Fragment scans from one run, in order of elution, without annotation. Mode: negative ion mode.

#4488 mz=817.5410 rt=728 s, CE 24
Tall (> 50 %)	61.9870
Medium (10–50 %)	112.9844,253.2173,255.2339,279.2331,281.2500,301.2185,618.1392,669.1229
Short (≤ 10 %)	140.0717,164.9540,264.9243,644.5936

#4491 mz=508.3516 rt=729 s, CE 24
Tall (> 50 %)	59.0126,61.9870
Medium (10–50 %)	92.0733
Short (≤ 10 %)	60.0158,93.1294,156.9433,191.7760,241.2990,379.0089,398.4749

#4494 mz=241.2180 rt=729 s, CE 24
Tall (> 50 %)	241.2174
Medium (10–50 %)	59.0124,61.9869
Short (≤ 10 %)	122.1376,142.0016,195.9291,239.2021

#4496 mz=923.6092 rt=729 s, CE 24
Tall (> 50 %)	89.0230,101.0230,126.9994,312.1875,522.6440,603.2486,824.0692
Medium (10–50 %)	70.9127,71.0126,248.1332

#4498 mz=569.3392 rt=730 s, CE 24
Tall (> 50 %)	121.0287,391.2341
Medium (10–50 %)	86.9129,92.0754,112.0044,357.3751,392.2415,437.2803,508.2499,523.3288

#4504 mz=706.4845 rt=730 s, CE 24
Tall (> 50 %)	301.2184
Medium (10–50 %)	92.0730,257.2283,302.2220,422.2706,645.5344,646.5283,706.4817
Short (≤ 10 %)	92.0777,178.9079,190.1582,202.0679

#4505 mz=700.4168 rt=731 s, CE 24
Tall (> 50 %)	61.9870
Short (≤ 10 %)	92.0748,235.7720,249.1494,255.2341,344.1119,354.1505,506.3220

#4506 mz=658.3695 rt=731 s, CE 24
Tall (> 50 %)	61.9870
Short (≤ 10 %)	61.9045,62.0461,88.1057,142.0135,388.6588,453.5566,564.2483

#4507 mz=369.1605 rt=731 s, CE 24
Tall (> 50 %)	61.9870,92.0747,311.1697
Medium (10–50 %)	83.0489,257.0150,260.1672

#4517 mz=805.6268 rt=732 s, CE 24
Tall (> 50 %)	627.5247,759.6180
Medium (10–50 %)	91.9833,92.0772,110.8433,118.1084,145.0959,164.9109,170.0202,255.2333,301.2170,334.9691,522.2910,628.5265,705.9799,760.6155

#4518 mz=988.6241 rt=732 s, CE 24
Tall (> 50 %)	127.0005,860.6141
Medium (10–50 %)	92.0750,103.0499,115.1434,161.0441,350.2301,356.1359,408.9451,484.1544,581.1406,755.0272,892.4677

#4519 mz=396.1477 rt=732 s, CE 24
Tall (> 50 %)	61.9870,311.1691
Medium (10–50 %)	83.0486,177.0881,312.1742,320.2350,326.1869,345.2925
Short (≤ 10 %)	153.9919,304.3361

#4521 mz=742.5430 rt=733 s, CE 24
Tall (> 50 %)	61.9870,295.2287
Medium (10–50 %)	104.0568,109.9680,143.0701,247.8138,253.2168,453.9409,464.3119,480.2968,726.0391

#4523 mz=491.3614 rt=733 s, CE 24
Tall (> 50 %)	61.9869,97.8883,140.8340,321.8133,331.2674

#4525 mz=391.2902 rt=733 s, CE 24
Tall (> 50 %)	59.0125

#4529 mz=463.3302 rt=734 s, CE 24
Tall (> 50 %)	59.0125,61.9870
Short (≤ 10 %)	92.0731,215.0745,354.2061

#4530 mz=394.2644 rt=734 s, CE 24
Tall (> 50 %)	59.0125,61.9870,311.1692,325.1848
Medium (10–50 %)	92.0743,312.1735,326.1877
Short (≤ 10 %)	60.0157,106.8975,119.9890

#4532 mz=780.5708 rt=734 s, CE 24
Tall (> 50 %)	61.9871
Short (≤ 10 %)	110.0940,119.0101,253.2183,671.5912

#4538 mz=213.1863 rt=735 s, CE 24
Tall (> 50 %)	213.1862
Medium (10–50 %)	59.0125,61.9869,92.0744,168.9888,180.0332,197.9922
Short (≤ 10 %)	57.9743,84.9340,98.8754,124.9580,135.0267,167.8717,180.8588,211.1688

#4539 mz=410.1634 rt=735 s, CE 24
Tall (> 50 %)	325.1847
Medium (10–50 %)	61.9869,90.0338,147.1859,326.1888,367.1316,397.9553
Short (≤ 10 %)	55.0762,113.1130,126.8417,209.2501

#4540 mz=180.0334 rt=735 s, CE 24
Tall (> 50 %)	59.0126,79.9560,116.0706,180.0331
Medium (10–50 %)	61.9869,91.9199,92.0718,92.0772,92.9279,121.0282
Short (≤ 10 %)	91.9304

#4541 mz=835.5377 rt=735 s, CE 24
Tall (> 50 %)	61.9869,281.2493,774.5436,835.5283
Medium (10–50 %)	91.9640,307.0899

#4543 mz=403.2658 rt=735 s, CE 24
Tall (> 50 %)	269.0351,403.2648
Medium (10–50 %)	61.9869,115.8531,115.9928,132.9123,165.8371,368.9077

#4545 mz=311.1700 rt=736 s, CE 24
Tall (> 50 %)	311.1696
Short (≤ 10 %)	183.0114

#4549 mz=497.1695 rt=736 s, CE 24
Tall (> 50 %)	497.1684
Medium (10–50 %)	61.9870,76.0446,92.0751,138.0636,171.9837,269.8395

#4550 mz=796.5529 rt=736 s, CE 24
Tall (> 50 %)	61.9869,301.2183
Medium (10–50 %)	92.0719,114.0823,124.9857,164.9860,202.2095,213.8087,253.2178,277.2173,302.2183,347.2592,379.3281,459.4590,477.9612,486.5792,503.9794,644.6280

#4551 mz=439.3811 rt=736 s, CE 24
Tall (> 50 %)	83.0490
Medium (10–50 %)	61.9869,64.9934,113.0231,115.9142,127.0925,181.0877,323.8252,439.3792

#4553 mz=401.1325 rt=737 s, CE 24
Tall (> 50 %)	269.0343
Medium (10–50 %)	57.0645,92.0740,121.0885,184.0122,270.0378,339.2006

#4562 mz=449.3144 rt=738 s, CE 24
Tall (> 50 %)	61.9870,92.0731
Medium (10–50 %)	63.0712,63.0901,101.8975,108.1304,117.9742,296.0128,365.3454,429.3427,447.3613

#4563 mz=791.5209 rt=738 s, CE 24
Tall (> 50 %)	61.9870
Medium (10–50 %)	253.2183,255.2339,277.2180,345.2449
Short (≤ 10 %)	88.0590,92.0713,92.0763,101.0230,150.9617,153.9943,233.2730,252.2060,254.2225,264.9247,279.2337,307.3444,424.8820,464.3160,740.5193

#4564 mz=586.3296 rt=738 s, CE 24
Tall (> 50 %)	61.9871
Short (≤ 10 %)	52.9847,92.0722,92.0769,255.2339,295.9070,339.1976,473.2163

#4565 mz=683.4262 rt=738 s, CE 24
Tall (> 50 %)	505.3226
Medium (10–50 %)	87.8972,139.9102,151.1128,196.8434,235.8240,265.1940,277.2186,340.1735,482.9334,506.3224,602.7323,637.4167

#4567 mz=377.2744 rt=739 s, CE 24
Tall (> 50 %)	92.0721,92.0769,126.8071,191.9163

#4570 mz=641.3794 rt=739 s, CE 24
Tall (> 50 %)	92.0745,463.2742,505.3199
Medium (10–50 %)	61.9871,84.9217,438.9270,591.4291

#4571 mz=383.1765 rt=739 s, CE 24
Tall (> 50 %)	59.0126
Medium (10–50 %)	61.9871,92.0727,297.1534,298.1572,323.1548,325.1863
Short (≤ 10 %)	64.0641,120.8338

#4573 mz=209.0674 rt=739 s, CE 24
Tall (> 50 %)	209.0666
Medium (10–50 %)	59.0124,60.0910,61.9869,73.9816,76.9687,92.0734,119.9612,164.8948,169.1591,191.0565,207.0130
Short (≤ 10 %)	60.0872

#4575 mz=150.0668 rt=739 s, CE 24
Tall (> 50 %)	65.0132,83.0237,92.0242
Medium (10–50 %)	61.9869,62.9842,63.9912,65.9971,93.9455,109.0398,111.8582,117.0679,118.8987,134.1587,136.0158,150.0666

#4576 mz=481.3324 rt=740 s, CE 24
Tall (> 50 %)	61.9868,105.9418,146.9653,260.3268,294.2292,328.1197,341.1089

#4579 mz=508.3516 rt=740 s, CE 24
Tall (> 50 %)	59.0125,61.9870
Medium (10–50 %)	92.0744
Short (≤ 10 %)	67.0466,241.7664,354.0233,377.0728

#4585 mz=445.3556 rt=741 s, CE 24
Tall (> 50 %)	445.3565
Medium (10–50 %)	63.0850,92.0764,154.8239,217.1396,301.8096,325.1861,333.2519,385.3614

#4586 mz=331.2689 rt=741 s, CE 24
Tall (> 50 %)	331.2686
Medium (10–50 %)	61.9869,63.9699,92.0721,92.0768,290.9270,291.3647

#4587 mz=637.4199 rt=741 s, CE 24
Tall (> 50 %)	505.3219
Medium (10–50 %)	53.9968,61.9870,151.8079,203.2582,238.0216,275.9849,282.2260

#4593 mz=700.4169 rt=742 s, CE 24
Tall (> 50 %)	61.9870
Short (≤ 10 %)	65.0850,405.8930,507.3194,640.5925,659.2097

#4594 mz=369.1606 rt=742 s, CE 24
Tall (> 50 %)	61.9870,92.0750,311.1700
Medium (10–50 %)	109.0681

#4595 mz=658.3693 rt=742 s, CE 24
Tall (> 50 %)	61.9870
Short (≤ 10 %)	69.0785,102.8938,172.8793,255.2327,378.2824,546.9025

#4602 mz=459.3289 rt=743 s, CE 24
Tall (> 50 %)	459.3282
Short (≤ 10 %)	51.0373,61.9868,71.0074,92.0718,92.0775,142.1643,298.8998,442.9167,451.5453

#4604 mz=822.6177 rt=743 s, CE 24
Tall (> 50 %)	61.9870
Short (≤ 10 %)	83.9089,92.0738,277.2184,281.2496,301.2185,417.3081,420.7460,472.9879,521.1799,608.3428

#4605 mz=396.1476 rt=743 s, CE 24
Tall (> 50 %)	311.1691
Medium (10–50 %)	61.9870,92.0760,312.1714
Short (≤ 10 %)	61.8906,92.0712,260.9330,292.9682

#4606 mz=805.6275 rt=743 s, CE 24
Tall (> 50 %)	61.9870,627.5219
Medium (10–50 %)	92.0722,92.0776,255.2339,268.7571,277.2194,281.2501,294.3517,301.2174,303.0258,382.4163,583.2197,628.5250,759.6169,760.6212,767.3950

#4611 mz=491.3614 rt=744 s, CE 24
Tall (> 50 %)	51.0679,61.9869,253.2021,354.8161

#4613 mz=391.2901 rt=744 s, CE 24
Tall (> 50 %)	59.0125
Short (≤ 10 %)	60.0159,331.2674

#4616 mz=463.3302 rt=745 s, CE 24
Tall (> 50 %)	59.0125,61.9870
Short (≤ 10 %)	77.9576,101.0629,382.1187,385.6521,401.9240,461.3343

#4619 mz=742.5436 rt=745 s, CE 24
Tall (> 50 %)	92.0744,295.2284
Medium (10–50 %)	61.9869,62.9036,64.0934,89.0959,277.2190,278.2235,294.2146,697.3853,734.7643

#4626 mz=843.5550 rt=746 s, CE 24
Tall (> 50 %)	61.9870
Medium (10–50 %)	83.0236
Short (≤ 10 %)	59.0124,71.0006,92.0729,92.0779,112.9847,127.0003,220.1795,242.9193,277.2175,278.2206,279.2316,281.2479,303.2349,445.7687

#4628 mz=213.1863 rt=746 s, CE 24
Tall (> 50 %)	213.1857
Medium (10–50 %)	59.0125,61.9870,124.9579,168.9889,180.0327,180.8589,197.9918
Short (≤ 10 %)	61.9842,62.8848,73.9913,83.0239,92.0752,128.0341,137.0221,167.8726,187.1191

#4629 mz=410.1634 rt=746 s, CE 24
Tall (> 50 %)	325.1860
Medium (10–50 %)	61.9869,92.0743,326.1882,361.3318,410.1642
Short (≤ 10 %)	50.9998,58.8902,340.2036

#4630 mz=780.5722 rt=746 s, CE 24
Tall (> 50 %)	61.9870
Short (≤ 10 %)	83.0237,87.8755,170.9004,253.2187,255.2325,271.2283,277.2196

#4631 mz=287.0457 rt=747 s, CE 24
Tall (> 50 %)	154.9468,285.2715
Medium (10–50 %)	59.0124,61.9870,66.8941

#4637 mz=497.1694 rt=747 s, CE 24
Tall (> 50 %)	497.1678
Medium (10–50 %)	61.9869,92.0728,95.1229,171.9828,275.2572,294.7833,331.2016,427.1126,427.3135
Short (≤ 10 %)	54.9778

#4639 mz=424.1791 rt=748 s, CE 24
Tall (> 50 %)	61.9870,339.2007
Medium (10–50 %)	65.0196,83.0489,92.0727,92.0778,128.0090,199.2244,214.0936,221.0024,340.2039,369.3921

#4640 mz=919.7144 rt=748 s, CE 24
Tall (> 50 %)	741.6136,742.6139
Medium (10–50 %)	115.9199,158.9739,240.0358,282.8829,884.5676

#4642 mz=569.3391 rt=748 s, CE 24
Tall (> 50 %)	391.2343
Medium (10–50 %)	116.8558,121.0286,161.9182,203.1538,369.8931,523.3300,540.5511

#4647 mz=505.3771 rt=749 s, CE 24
Tall (> 50 %)	59.0125
Short (≤ 10 %)	92.0753,445.3582,446.3569,459.3254,460.3321

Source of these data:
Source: Homo sapiens
Instrument: Thermo Q Exactive Orbitrap
Preparation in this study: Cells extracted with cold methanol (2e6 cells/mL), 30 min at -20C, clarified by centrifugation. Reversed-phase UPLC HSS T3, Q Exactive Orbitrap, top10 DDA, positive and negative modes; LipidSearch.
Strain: THP1
Material: cultured cells
Genotype: IFITM3 overexpression
This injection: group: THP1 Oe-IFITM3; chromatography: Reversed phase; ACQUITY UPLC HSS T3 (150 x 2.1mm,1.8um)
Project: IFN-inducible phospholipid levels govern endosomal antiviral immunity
